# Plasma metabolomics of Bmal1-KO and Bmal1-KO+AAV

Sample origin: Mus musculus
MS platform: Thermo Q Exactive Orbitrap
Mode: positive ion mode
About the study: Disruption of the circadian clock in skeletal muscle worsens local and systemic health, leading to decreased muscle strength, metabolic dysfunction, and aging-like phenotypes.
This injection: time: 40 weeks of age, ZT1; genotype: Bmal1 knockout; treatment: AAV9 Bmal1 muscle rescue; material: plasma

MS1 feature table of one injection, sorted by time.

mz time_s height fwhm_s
271.074 399 1.2e5 9
303.070 400 2.0e5 2
283.128 400 1.6e5 3
199.107 401 1.4e5 2
338.086 401 1.4e5 3
257.062 401 1.2e5 3
117.055 401 5.4e5 3
243.096 401 3.4e5 2
170.544 401 2.9e5 2
99.044 401 2.5e5 8
159.054 401 1.4e5 2
150.049 401 1.3e5 3
284.146 401 2.3e5 2
262.164 402 1.1e6 2
145.086 402 1.7e5 3
166.050 402 5.6e5 2
212.073 403 1.2e5 2
302.170 403 1.5e5 2
224.110 403 3.2e5 3
221.091 403 4.4e5 3
240.120 404 3.6e5 3
267.097 404 1.2e5 3
137.046 404 2.7e5 2
437.174 405 1.8e5 3
166.072 405 1.5e5 2
298.114 405 4.0e5 3
320.095 405 3.7e5 3
168.065 405 2.8e5 3
344.097 405 1.3e5 3
203.052 406 2.8e5 1
336.069 406 2.1e5 2
340.102 406 1.7e5 2
106.065 406 6.6e5 3
170.063 407 1.4e5 3
152.056 407 1.5e5 2
151.061 408 2.8e5 2
305.085 408 2.7e5 3
367.149 408 2.4e5 3
321.058 408 1.8e5 2
203.052 408 1.7e5 1
283.103 408 1.6e5 2
422.163 408 1.3e5 2
146.117 408 3.8e5 3
246.042 408 1.5e5 3
227.102 408 3.1e5 3
124.087 409 1.3e5 85
160.096 410 2.7e5 3
240.101 410 6.5e5 2
247.166 410 3.5e5 9
217.154 410 1.8e5 2
262.083 410 1.2e5 3
231.083 410 2.5e5 2
254.159 410 1.9e5 2
209.101 411 1.4e5 2
158.586 412 1.9e5 3
167.099 412 1.3e5 3
256.128 413 4.4e5 4
237.086 413 1.8e5 2
154.061 414 3.6e5 2
286.103 414 2.7e5 2
308.084 414 1.6e5 2
324.058 414 1.5e5 3
135.101 415 3.3e5 3
115.075 415 1.0e6 3
157.083 415 3.4e5 3
122.547 415 1.4e5 1
160.075 415 5.2e5 2
177.102 415 2.5e5 2
210.112 416 1.5e5 16
154.050 417 4.7e5 3
224.110 417 2.9e5 3
221.091 418 3.7e5 3
120.044 418 2.4e5 3
195.076 418 3.6e5 3
251.077 419 1.8e5 2
273.059 419 1.4e5 2
137.046 419 1.3e5 2
216.066 419 1.5e5 3
122.547 420 2.6e5 1
230.138 420 1.6e5 2
194.084 420 1.4e5 3
190.107 420 1.8e5 3
187.144 421 1.5e5 3
185.128 423 4.4e5 3
276.180 424 1.3e5 3
311.123 424 8.6e5 3
368.093 424 1.2e5 3
359.191 425 3.3e5 3
130.065 426 2.3e5 5
178.122 426 5.4e5 6
195.112 426 2.4e5 3
122.547 427 1.9e5 1
158.081 428 1.1e6 3
182.078 428 4.3e5 3
180.063 428 2.9e5 3
83.050 428 2.7e5 3
167.012 428 2.4e5 60
85.065 428 1.6e5 4
76.040 428 2.8e5 3
171.112 429 1.3e5 2
370.202 429 1.2e5 2
158.517 429 1.3e5 3
297.144 430 9.6e5 3
241.025 430 7.5e5 3
173.038 430 2.1e5 3
129.055 430 2.3e5 3
111.044 430 2.2e5 4
149.081 430 1.2e5 2
284.206 431 1.1e6 2
256.175 431 4.8e5 2
261.130 431 9.5e5 2
136.073 431 3.2e5 3
171.149 431 1.9e5 3
290.159 433 1.3e5 2
160.096 434 3.1e5 3
113.060 435 2.1e5 87
194.078 435 1.6e5 2
217.154 435 1.3e5 3
172.096 436 3.2e5 3
166.086 438 5.5e5 3
265.121 438 3.4e5 3
218.969 438 2.5e5 4
295.005 438 1.5e5 4
255.133 438 3.8e5 2
158.081 438 2.8e5 3
376.123 438 2.2e5 2
141.091 438 2.0e5 48
165.054 438 1.7e5 2
183.065 438 1.6e5 2
180.063 438 1.2e5 3
231.170 438 4.4e5 2
237.123 438 3.0e5 2
83.050 438 2.0e5 3
275.109 439 3.0e5 2
298.185 439 2.5e5 3
253.128 439 1.8e5 2
196.060 440 1.2e5 2
121.028 440 1.8e5 3
206.024 441 5.6e5 2
184.042 441 4.3e5 2
336.154 441 1.3e5 3
194.117 443 2.6e5 6
248.094 443 1.8e5 3
156.042 443 1.1e6 5
100.510 443 8.8e5 1
112.018 443 8.6e5 1
98.014 443 6.4e5 1
203.052 443 6.1e5 1
184.985 443 5.9e5 1
166.086 443 5.2e5 1
104.107 443 3.3e5 1
109.522 443 3.0e5 1
115.964 443 2.7e5 1
186.980 443 2.2e5 1
132.077 443 1.9e5 2
90.507 443 1.8e5 1
111.522 443 1.6e5 1
120.081 443 1.6e5 1
172.956 443 1.5e5 1
154.990 443 1.5e5 4
112.967 443 1.5e5 1
161.969 443 1.5e5 1
143.959 443 1.4e5 1
101.509 443 1.3e5 1
100.014 443 1.2e5 1
217.082 443 1.2e5 2
156.990 443 1.2e5 1
113.017 443 1.2e5 1
90.977 443 1.2e5 1
122.547 443 3.9e5 1
398.177 444 4.4e5 2
100.510 445 7.1e5 2
112.018 445 6.8e5 2
98.014 445 5.1e5 2
184.985 445 4.4e5 2
109.522 445 2.9e5 1
203.052 445 2.6e5 1
104.107 445 2.3e5 2
115.964 445 2.0e5 1
74.097 445 1.8e5 2
186.980 445 1.6e5 2
166.086 445 1.6e5 1
90.507 445 1.6e5 2
111.522 445 1.3e5 3
143.959 445 1.2e5 1
100.014 445 1.2e5 1
192.068 445 8.8e5 3
144.065 445 4.0e5 3
214.050 445 1.8e5 3
174.058 445 1.5e5 3
251.665 445 1.5e5 3
158.117 445 6.5e5 2
132.044 445 3.1e5 2
237.655 446 2.2e5 2
299.086 446 4.4e5 3
229.154 446 2.7e5 3
76.040 447 2.5e5 3
122.547 447 2.1e5 1
182.078 447 3.0e5 3
127.039 448 3.6e5 3
